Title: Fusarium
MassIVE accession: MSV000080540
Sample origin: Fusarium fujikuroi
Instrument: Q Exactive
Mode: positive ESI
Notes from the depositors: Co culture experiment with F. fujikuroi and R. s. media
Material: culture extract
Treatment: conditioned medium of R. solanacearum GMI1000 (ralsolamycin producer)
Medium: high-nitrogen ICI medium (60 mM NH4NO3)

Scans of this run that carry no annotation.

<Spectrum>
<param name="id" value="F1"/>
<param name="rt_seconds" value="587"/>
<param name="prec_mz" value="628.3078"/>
<masses>542.3465 540.2919 454.2821 453.2804 452.2772 337.2531</masses>
<heights>0.22 0.08 0.04 0.30 1.00 0.04</heights>
</Spectrum>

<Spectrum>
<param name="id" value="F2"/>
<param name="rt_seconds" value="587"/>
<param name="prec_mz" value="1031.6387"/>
<masses>500.3008 471.2930 470.2882 430.2957 413.2879 412.2847 338.2557 337.2527 319.2422</masses>
<heights>0.08 0.04 0.14 0.06 0.35 1.00 0.10 0.37 0.10</heights>
</Spectrum>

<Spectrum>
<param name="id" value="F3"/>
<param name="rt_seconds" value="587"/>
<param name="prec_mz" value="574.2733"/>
<masses>505.2673 504.2633 488.2595 487.2566 486.2551 470.2876 414.2910 413.2885 412.2838 338.2562 337.2526 320.2462 227.0836 213.1279</masses>
<heights>0.07 0.23 0.06 0.28 1.00 0.30 0.07 0.20 0.05 0.10 0.05 0.05 0.05 0.05</heights>
</Spectrum>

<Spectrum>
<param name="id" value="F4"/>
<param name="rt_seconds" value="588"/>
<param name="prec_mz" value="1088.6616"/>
<masses>500.3007 430.2950 413.2879 412.2846 338.2558 337.2526 319.2422</masses>
<heights>0.08 0.06 0.28 1.00 0.08 0.37 0.09</heights>
</Spectrum>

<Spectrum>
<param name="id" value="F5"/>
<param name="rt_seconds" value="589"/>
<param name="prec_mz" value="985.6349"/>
<masses>470.2897 415.3028 414.2999 413.2874 412.2846 339.2679 338.2562 337.2525 321.2575 320.2451 319.2422 227.1436 213.1640 209.1338 158.0813 76.0404</masses>
<heights>0.06 0.10 0.37 0.28 1.00 0.11 0.15 0.52 0.04 0.04 0.21 0.10 0.05 0.07 0.07 0.09</heights>
</Spectrum>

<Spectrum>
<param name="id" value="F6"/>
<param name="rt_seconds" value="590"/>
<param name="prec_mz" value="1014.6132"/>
<masses>413.2880 412.2847 339.2917 338.2561 337.2526 320.2458 319.2425 227.1429 213.1641 209.1328 158.0812 76.0403</masses>
<heights>0.32 1.00 0.06 0.18 0.63 0.07 0.25 0.12 0.05 0.10 0.08 0.07</heights>
</Spectrum>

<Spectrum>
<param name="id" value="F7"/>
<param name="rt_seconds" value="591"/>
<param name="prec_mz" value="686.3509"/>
<masses>686.3525 471.2914 470.2878 337.2519 239.0526</masses>
<heights>0.27 0.33 1.00 0.05 0.08</heights>
</Spectrum>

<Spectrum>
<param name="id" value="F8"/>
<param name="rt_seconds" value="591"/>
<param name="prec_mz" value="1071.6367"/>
<masses>413.2880 412.2847 338.2560 337.2526 320.2455 319.2422 227.1434 213.1638 209.1328 158.0814 76.0403</masses>
<heights>0.28 1.00 0.14 0.56 0.05 0.21 0.09 0.04 0.08 0.05 0.06</heights>
</Spectrum>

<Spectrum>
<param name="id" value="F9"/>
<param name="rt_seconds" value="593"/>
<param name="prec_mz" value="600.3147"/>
<masses>600.3149 514.3052 513.3013 512.2983 470.2884 454.2845 453.2807 452.2772 421.0558 412.2848 355.2633 337.2527 227.0838 135.0809</masses>
<heights>0.19 0.05 0.33 1.00 0.14 0.04 0.31 0.96 0.07 0.05 0.16 0.04 0.04 0.05</heights>
</Spectrum>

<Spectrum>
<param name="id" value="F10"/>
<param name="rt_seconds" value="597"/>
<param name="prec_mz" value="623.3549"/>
<masses>590.3712 554.3486 466.3312 413.2879 412.2846 355.2643 338.2560 337.2527 335.2371 320.2458 319.2425 241.1954 227.1778 227.1432 213.1641 209.1332 199.1484 173.0966 159.1170 158.0813 134.0969 76.0403</masses>
<heights>0.04 0.05 0.07 0.30 1.00 0.05 0.24 0.83 0.05 0.10 0.41 0.05 0.06 0.21 0.08 0.16 0.06 0.04 0.04 0.12 0.05 0.14</heights>
</Spectrum>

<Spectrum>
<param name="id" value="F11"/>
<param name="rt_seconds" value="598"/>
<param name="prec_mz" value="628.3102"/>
<masses>542.3459 540.2913 453.2805 452.2772 337.2522</masses>
<heights>0.42 0.09 0.32 1.00 0.05</heights>
</Spectrum>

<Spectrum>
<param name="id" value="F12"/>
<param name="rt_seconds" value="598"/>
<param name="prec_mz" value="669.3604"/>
<masses>556.3281 528.3333 510.3242 414.2932 413.2878 412.2848 355.2635 338.2560 337.2528 320.2463 319.2422 295.2053 227.1780 227.1432 225.1637 213.1641 209.1330 199.1486 158.0812 117.0550 76.0403</masses>
<heights>0.04 0.05 0.05 0.05 0.29 1.00 0.05 0.25 0.88 0.10 0.38 0.04 0.06 0.17 0.04 0.08 0.16 0.06 0.11 0.09 0.12</heights>
</Spectrum>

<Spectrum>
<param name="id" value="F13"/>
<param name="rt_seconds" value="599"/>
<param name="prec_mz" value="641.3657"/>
<masses>590.3715 554.3497 466.3325 414.2912 413.2880 412.2847 355.2631 338.2562 337.2527 320.2462 319.2422 227.1777 227.1432 213.1644 209.1329 199.1481 158.0813 76.0403</masses>
<heights>0.04 0.06 0.05 0.05 0.32 1.00 0.09 0.20 0.75 0.08 0.31 0.04 0.14 0.06 0.12 0.05 0.09 0.10</heights>
</Spectrum>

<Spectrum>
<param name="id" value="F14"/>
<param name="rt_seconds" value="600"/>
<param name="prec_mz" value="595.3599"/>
<masses>414.2953 413.2879 412.2846 355.2634 339.2650 338.2561 337.2528 320.2462 319.2422 227.1787 227.1434 213.1642 209.1330 199.1483 159.1171 158.0814 117.0549 76.0403</masses>
<heights>0.07 0.29 1.00 0.05 0.05 0.19 0.62 0.09 0.29 0.06 0.13 0.08 0.10 0.05 0.04 0.13 0.06 0.13</heights>
</Spectrum>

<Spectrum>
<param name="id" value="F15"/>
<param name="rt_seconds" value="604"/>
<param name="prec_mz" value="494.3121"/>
<masses>443.2788 442.2663 441.2636 423.2529 372.2615 371.2581 355.2630 354.2473 353.2477 337.2521 336.2408 335.2372 325.2530 319.2448 317.2278 245.1539 227.1435 213.1640 159.1170 143.0708</masses>
<heights>0.06 0.04 0.14 0.04 0.09 0.34 0.93 0.24 1.00 0.13 0.13 0.47 0.04 0.05 0.08 0.08 0.06 0.04 0.05 0.07</heights>
</Spectrum>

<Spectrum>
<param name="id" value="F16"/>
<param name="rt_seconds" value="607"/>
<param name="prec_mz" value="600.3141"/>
<masses>600.3171 514.3082 513.3014 512.2980 488.2991 453.2805 452.2773 412.2871 355.2632 337.2520 227.0834 173.0963 135.0808 115.0759</masses>
<heights>0.10 0.05 0.34 1.00 0.05 0.13 0.38 0.05 0.28 0.06 0.06 0.04 0.09 0.04</heights>
</Spectrum>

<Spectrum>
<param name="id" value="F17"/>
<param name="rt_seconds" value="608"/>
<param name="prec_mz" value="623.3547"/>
<masses>554.3476 466.3332 413.2881 412.2848 338.2561 337.2528 335.2367 320.2457 319.2424 227.1785 227.1433 213.1637 209.1332 199.1480 158.0814 76.0403</masses>
<heights>0.05 0.06 0.28 1.00 0.21 0.83 0.05 0.08 0.35 0.07 0.18 0.08 0.15 0.06 0.11 0.14</heights>
</Spectrum>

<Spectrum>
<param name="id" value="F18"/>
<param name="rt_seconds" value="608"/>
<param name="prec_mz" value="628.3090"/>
<masses>542.3459 540.2910 453.2807 452.2773</masses>
<heights>0.55 0.07 0.31 1.00</heights>
</Spectrum>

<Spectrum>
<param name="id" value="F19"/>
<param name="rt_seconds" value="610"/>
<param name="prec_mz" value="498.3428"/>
<masses>412.2914 411.2509 373.2736 357.2697 356.2666 355.2633 337.2528 319.2424 245.1539 227.1437 227.0835 213.1639 209.1333 143.0706</masses>
<heights>0.05 0.09 0.05 0.05 0.41 1.00 0.15 0.08 0.06 0.05 0.08 0.05 0.04 0.05</heights>
</Spectrum>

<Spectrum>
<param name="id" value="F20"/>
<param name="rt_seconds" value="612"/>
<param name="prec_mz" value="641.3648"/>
<masses>590.3680 554.3520 466.3336 466.2863 452.2780 429.2986 414.2937 413.2879 412.2847 356.2684 355.2626 338.2559 337.2528 320.2460 319.2425 227.1782 227.1436 213.1639 209.1329 159.1169 158.0813 76.0403</masses>
<heights>0.06 0.08 0.05 0.04 0.05 0.05 0.06 0.28 1.00 0.05 0.10 0.20 0.75 0.08 0.30 0.05 0.14 0.07 0.12 0.05 0.10 0.09</heights>
</Spectrum>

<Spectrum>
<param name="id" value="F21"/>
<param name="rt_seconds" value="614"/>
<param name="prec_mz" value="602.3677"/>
<masses>602.3668 544.3531 543.3490 542.3454 470.2887 356.2661 355.2633</masses>
<heights>0.93 0.06 0.35 1.00 0.09 0.06 0.20</heights>
</Spectrum>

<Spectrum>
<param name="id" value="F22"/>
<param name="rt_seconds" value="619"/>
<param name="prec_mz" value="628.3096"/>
<masses>542.3455 540.2899 453.2805 452.2771 355.2635</masses>
<heights>0.76 0.08 0.30 1.00 0.05</heights>
</Spectrum>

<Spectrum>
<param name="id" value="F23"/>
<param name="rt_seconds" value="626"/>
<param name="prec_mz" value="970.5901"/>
<masses>618.1838 617.1796 616.1769 496.1937 460.2775 459.2741 442.2673 441.2633 423.2518 372.2616 371.2581 355.2628 354.2509 353.2477 336.2404 335.2371 317.2267</masses>
<heights>0.10 0.32 0.20 0.09 0.05 0.21 0.10 0.31 0.05 0.14 0.56 0.21 0.24 1.00 0.06 0.31 0.04</heights>
</Spectrum>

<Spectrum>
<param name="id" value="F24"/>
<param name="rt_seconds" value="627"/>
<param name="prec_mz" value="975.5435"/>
<masses>500.2711 499.2666 497.1980 496.1953 445.3311 429.2621 427.3209 413.2654 412.2539 411.2505 356.2667 355.2632</masses>
<heights>0.11 0.37 0.06 0.06 0.05 0.09 0.08 0.16 0.25 1.00 0.13 0.25</heights>
</Spectrum>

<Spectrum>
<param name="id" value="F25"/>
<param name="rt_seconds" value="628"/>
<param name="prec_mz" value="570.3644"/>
<masses>484.3030 464.2826 443.1882 430.3033 429.3000 425.1765 395.2559 359.1414 356.2663 355.2633 339.2671 338.2564 337.2528 319.2426 229.0804 228.0868 227.0835 213.1277 209.1175 175.1236 173.0964 135.0808</masses>
<heights>0.21 0.05 0.16 0.10 0.36 0.09 0.22 0.04 0.05 0.13 0.04 0.09 0.23 0.10 0.22 0.12 1.00 0.10 0.09 0.07 0.20 0.19</heights>
</Spectrum>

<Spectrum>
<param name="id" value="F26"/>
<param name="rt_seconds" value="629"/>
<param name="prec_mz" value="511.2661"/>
<masses>433.2223 362.1678 361.1646 355.2635 353.2474 335.2384 254.1023 227.0835 177.0913 173.0962 136.0842 135.0810</masses>
<heights>0.06 0.05 0.21 0.06 0.10 0.04 0.20 0.07 0.04 0.04 0.10 1.00</heights>
</Spectrum>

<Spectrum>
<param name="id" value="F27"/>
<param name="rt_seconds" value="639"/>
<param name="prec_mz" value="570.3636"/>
<masses>464.2834 430.3033 429.2999 395.2554 356.2664 355.2634 339.2678 338.2562 337.2527 320.2452 319.2422 229.1591 227.1435 227.0835 213.1640 213.1282 211.1480 209.1335 173.0961 159.1170 135.0809 126.0225</masses>
<heights>0.13 0.32 1.00 0.20 0.14 0.45 0.09 0.16 0.51 0.07 0.22 0.06 0.08 0.21 0.07 0.10 0.06 0.08 0.07 0.05 0.07 0.07</heights>
</Spectrum>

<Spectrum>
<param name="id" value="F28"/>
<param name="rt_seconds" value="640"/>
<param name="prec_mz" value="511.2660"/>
<masses>433.2227 362.1678 361.1646 254.1024 136.0843 135.0810 73.0658</masses>
<heights>0.06 0.05 0.21 0.21 0.10 1.00 0.04</heights>
</Spectrum>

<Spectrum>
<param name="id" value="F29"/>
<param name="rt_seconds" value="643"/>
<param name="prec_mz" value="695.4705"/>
<masses>534.3668 422.2843 421.2810 412.2839 394.2907 393.2873 337.2517 326.2446 323.2157 322.2129 294.2171 280.1656 227.1758 213.1602 210.1328 209.1289 185.1653 181.1339 86.0973</masses>
<heights>0.05 0.14 0.52 0.05 0.06 0.23 0.07 0.05 0.19 1.00 0.06 0.05 0.04 0.14 0.08 0.81 0.09 0.24 0.26</heights>
</Spectrum>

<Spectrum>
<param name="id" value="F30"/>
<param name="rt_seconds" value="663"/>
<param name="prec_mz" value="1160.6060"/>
<masses>395.2325 262.1440 244.1332 216.1385 135.1004 134.0970</masses>
<heights>0.12 0.15 0.10 0.09 0.08 1.00</heights>
</Spectrum>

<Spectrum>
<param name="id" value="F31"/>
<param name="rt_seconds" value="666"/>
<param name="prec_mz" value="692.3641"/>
<masses>412.2849 373.2727 356.2666 355.2634 337.2529 319.2420 245.1535 173.0965</masses>
<heights>0.05 0.04 0.26 1.00 0.13 0.06 0.05 0.05</heights>
</Spectrum>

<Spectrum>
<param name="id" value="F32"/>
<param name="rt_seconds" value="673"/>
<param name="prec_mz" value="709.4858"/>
<masses>534.3672 422.2836 421.2807 394.2893 393.2860 337.2522 326.2435 323.2159 322.2127 294.2173 294.1819 213.1600 210.1320 209.1289 185.1652 181.1338 86.0972 72.0818</masses>
<heights>0.05 0.15 0.62 0.07 0.25 0.05 0.06 0.19 1.00 0.07 0.04 0.17 0.09 0.76 0.10 0.24 0.23 0.04</heights>
</Spectrum>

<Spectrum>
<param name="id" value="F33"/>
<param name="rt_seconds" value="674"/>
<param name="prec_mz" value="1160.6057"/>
<masses>395.2328 262.1439 244.1331 216.1385 135.1002 134.0974</masses>
<heights>0.13 0.17 0.09 0.09 0.08 1.00</heights>
</Spectrum>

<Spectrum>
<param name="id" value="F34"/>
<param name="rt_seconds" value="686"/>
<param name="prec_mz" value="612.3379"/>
<masses>526.3518 436.2810 356.2666 355.2632 337.2530 319.2428 247.1695 245.1539 229.0803 227.0836 135.0808 134.0970</masses>
<heights>0.06 0.06 0.26 1.00 0.11 0.06 0.04 0.07 0.05 0.07 0.05 0.05</heights>
</Spectrum>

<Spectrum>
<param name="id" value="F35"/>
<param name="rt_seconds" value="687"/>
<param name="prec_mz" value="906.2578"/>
<masses>525.1935 524.1893 496.1930 436.1720 418.1614 405.0582 383.0759 360.1058 352.1510 335.1255 267.1360 239.0921</masses>
<heights>0.30 1.00 0.05 0.08 0.05 0.14 0.46 0.24 0.07 0.15 0.08 0.05</heights>
</Spectrum>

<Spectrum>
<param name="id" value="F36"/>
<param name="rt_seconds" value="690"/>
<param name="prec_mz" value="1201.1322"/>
<masses>836.0685 821.0662 820.0676 819.0644 818.0627 817.0644</masses>
<heights>0.04 0.23 0.49 1.00 0.12 0.05</heights>
</Spectrum>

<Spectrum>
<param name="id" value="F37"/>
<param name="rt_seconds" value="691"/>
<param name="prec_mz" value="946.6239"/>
<masses>443.2791 415.2841 373.2738 356.2665 355.2632 337.2526</masses>
<heights>0.04 0.06 0.13 0.26 1.00 0.05</heights>
</Spectrum>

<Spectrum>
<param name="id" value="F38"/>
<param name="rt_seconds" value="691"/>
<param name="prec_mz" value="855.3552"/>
<masses>474.2909 473.2876 414.2697 413.2662 406.0615 405.0581 383.0764</masses>
<heights>0.23 0.82 0.12 0.41 0.22 1.00 0.04</heights>
</Spectrum>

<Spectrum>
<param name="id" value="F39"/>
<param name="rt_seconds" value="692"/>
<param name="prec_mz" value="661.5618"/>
<masses>377.2625 376.2596 287.3141 286.3107 269.3047 268.3000</masses>
<heights>0.11 0.46 0.10 0.61 0.17 1.00</heights>
</Spectrum>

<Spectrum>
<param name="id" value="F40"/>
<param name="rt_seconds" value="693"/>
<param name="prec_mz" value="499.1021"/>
<masses>499.1028 444.2826 413.2667 357.2702 356.2668 355.2634 338.2565 337.2519 320.2461 246.1573</masses>
<heights>0.46 0.06 0.15 0.25 1.00 0.20 0.06 0.04 0.05 0.06</heights>
</Spectrum>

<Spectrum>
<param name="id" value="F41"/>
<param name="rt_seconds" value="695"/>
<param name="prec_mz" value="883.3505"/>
<masses>414.2706 413.2667 406.0614 405.0583 383.0763 355.2648</masses>
<heights>0.13 0.46 0.22 1.00 0.06 0.05</heights>
</Spectrum>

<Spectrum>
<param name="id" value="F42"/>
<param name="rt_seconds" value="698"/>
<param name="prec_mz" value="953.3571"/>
<masses>571.2799 483.2646 474.2912 473.2869 414.2656 413.2663 406.0590 405.0585 396.2593 395.2556</masses>
<heights>0.04 0.11 0.05 0.12 0.04 0.11 0.05 0.19 0.24 1.00</heights>
</Spectrum>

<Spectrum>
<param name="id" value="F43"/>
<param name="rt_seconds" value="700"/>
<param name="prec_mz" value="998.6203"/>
<masses>527.3554 415.3044 414.3015 413.2661 355.2635 340.2706 339.2668 337.2732 321.2578 304.1912 278.1751 215.1801 201.1645 158.0812 76.0403</masses>
<heights>0.04 0.30 1.00 0.21 0.11 0.06 0.28 0.04 0.14 0.04 0.05 0.08 0.06 0.06 0.08</heights>
</Spectrum>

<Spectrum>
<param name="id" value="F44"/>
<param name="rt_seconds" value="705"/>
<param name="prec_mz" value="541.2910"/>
<masses>455.2938 454.2927 356.2663 262.1437 234.1488 135.1003 134.0969</masses>
<heights>0.09 0.41 0.06 0.11 0.12 0.09 1.00</heights>
</Spectrum>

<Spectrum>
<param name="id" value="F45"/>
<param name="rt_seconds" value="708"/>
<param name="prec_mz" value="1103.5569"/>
<masses>564.2759 563.2728 403.1920 402.1887</masses>
<heights>0.06 0.17 0.21 1.00</heights>
</Spectrum>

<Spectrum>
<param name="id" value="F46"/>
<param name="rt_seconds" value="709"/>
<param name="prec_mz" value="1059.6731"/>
<masses>563.2726 528.3318 430.2947 413.2881 412.2848 403.1914 402.1883 355.2632 338.2559 337.2528 319.2426 134.0971</masses>
<heights>0.04 0.06 0.08 0.29 1.00 0.04 0.18 0.05 0.10 0.40 0.11 0.04</heights>
</Spectrum>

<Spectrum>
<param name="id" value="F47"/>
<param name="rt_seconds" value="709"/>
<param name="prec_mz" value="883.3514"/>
<masses>414.2700 413.2661 406.0617 405.0580 344.3150</masses>
<heights>0.12 0.48 0.20 1.00 0.04</heights>
</Spectrum>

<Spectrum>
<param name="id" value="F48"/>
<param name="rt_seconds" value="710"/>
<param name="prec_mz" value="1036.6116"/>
<masses>559.2127 558.3768 523.2649 488.2686 413.2661 402.1886 263.1471 262.1439 235.1522 234.1488 135.1005 134.0968 132.9876</masses>
<heights>0.05 0.07 0.04 0.05 0.08 0.16 0.15 1.00 0.06 0.36 0.07 0.85 0.08</heights>
</Spectrum>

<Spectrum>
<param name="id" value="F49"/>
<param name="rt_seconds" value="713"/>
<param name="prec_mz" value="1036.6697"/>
<masses>559.3796 559.2203 558.3765 523.2657 413.2659 262.1437 134.0969 132.9877</masses>
<heights>0.34 0.04 1.00 0.06 0.11 0.10 0.09 0.11</heights>
</Spectrum>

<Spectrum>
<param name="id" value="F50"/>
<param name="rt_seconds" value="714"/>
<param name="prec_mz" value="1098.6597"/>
<masses>564.2765 563.2733 403.1919 402.1887 262.1441 234.1480 134.0969</masses>
<heights>0.08 0.25 0.19 1.00 0.11 0.04 0.11</heights>
</Spectrum>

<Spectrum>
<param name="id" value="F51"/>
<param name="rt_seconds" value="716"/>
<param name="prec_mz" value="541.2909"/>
<masses>455.2862 454.2926 395.2553 262.1440 234.1489 135.1003 134.0969</masses>
<heights>0.10 0.31 0.05 0.12 0.12 0.09 1.00</heights>
</Spectrum>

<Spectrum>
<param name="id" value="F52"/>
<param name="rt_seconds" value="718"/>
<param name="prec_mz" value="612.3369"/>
<masses>559.2902 526.3514 437.2864 436.2823 407.1691 356.2664 355.2631 338.2558 337.2528 319.2422 245.1538 213.1636 134.0966</masses>
<heights>0.07 0.15 0.06 0.21 0.07 0.30 1.00 0.06 0.21 0.09 0.06 0.05 0.04</heights>
</Spectrum>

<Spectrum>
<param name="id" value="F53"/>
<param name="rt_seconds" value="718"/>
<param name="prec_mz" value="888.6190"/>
<masses>444.2823 443.2792 373.2737 356.2664 355.2632 337.2527</masses>
<heights>0.05 0.17 0.12 0.24 1.00 0.07</heights>
</Spectrum>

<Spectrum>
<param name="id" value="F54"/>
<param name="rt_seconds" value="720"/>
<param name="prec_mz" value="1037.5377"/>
<masses>561.2040 560.3853 560.2059 559.3794 559.2029 558.3765 524.2712 523.2680 502.2852 501.2824 488.2676 470.2565 454.2936 436.2532 435.2492 414.3076 414.2690 413.2660 262.1439 134.0969 132.9877 80.9487</masses>
<heights>0.08 0.06 0.17 0.32 0.54 0.86 0.10 0.38 0.05 0.18 0.07 0.05 0.10 0.07 0.33 0.05 0.13 0.71 0.11 0.11 1.00 0.21</heights>
</Spectrum>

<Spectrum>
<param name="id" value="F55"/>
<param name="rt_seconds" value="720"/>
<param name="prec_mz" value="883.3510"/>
<masses>414.2662 413.2661 406.0615 405.0581</masses>
<heights>0.12 0.49 0.21 1.00</heights>
</Spectrum>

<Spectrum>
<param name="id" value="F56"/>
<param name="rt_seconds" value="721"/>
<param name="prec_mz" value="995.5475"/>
<masses>820.5128 819.5079 519.2612 518.2593 517.2560 515.3186 514.3121 466.2565 465.2520 448.2454 447.2421 444.2820 443.2786 430.2430 429.2396 414.3080 413.2660 374.2768 373.2732 357.2702 356.2665 355.2631</masses>
<heights>0.17 0.26 0.05 0.30 0.96 0.08 0.06 0.07 0.28 0.10 0.43 0.09 0.08 0.24 1.00 0.05 0.42 0.06 0.06 0.12 0.50 0.59</heights>
</Spectrum>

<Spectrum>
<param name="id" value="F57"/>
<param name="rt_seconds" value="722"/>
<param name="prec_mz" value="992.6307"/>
<masses>515.3174 514.3141 454.2928 444.2820 443.2792 373.2737 356.2665 355.2632 337.2523</masses>
<heights>0.10 0.32 0.09 0.05 0.17 0.11 0.24 1.00 0.06</heights>
</Spectrum>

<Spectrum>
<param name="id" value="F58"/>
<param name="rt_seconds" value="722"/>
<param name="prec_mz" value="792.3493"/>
<masses>730.3577 729.3546 728.3513 240.1359</masses>
<heights>0.09 0.49 1.00 0.14</heights>
</Spectrum>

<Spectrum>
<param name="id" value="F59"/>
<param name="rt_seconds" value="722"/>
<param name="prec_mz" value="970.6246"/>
<masses>415.3035 414.3002 355.2631 340.2713 339.2682 321.2578 215.1795 76.0395</masses>
<heights>0.28 1.00 0.09 0.05 0.20 0.10 0.04 0.05</heights>
</Spectrum>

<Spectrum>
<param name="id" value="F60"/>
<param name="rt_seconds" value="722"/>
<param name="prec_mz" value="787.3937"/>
<masses>463.2443 427.1893 405.0580 362.1959 358.2824 357.2787 280.1545 263.1471 262.1438 248.0950 245.1365 244.1333 234.1489 216.1386 180.1021 166.0865 156.1020 135.1002 134.0969</masses>
<heights>0.05 0.05 0.17 0.12 0.05 0.13 0.08 0.07 0.45 0.06 0.15 1.00 0.15 0.11 0.08 0.09 0.05 0.05 0.63</heights>
</Spectrum>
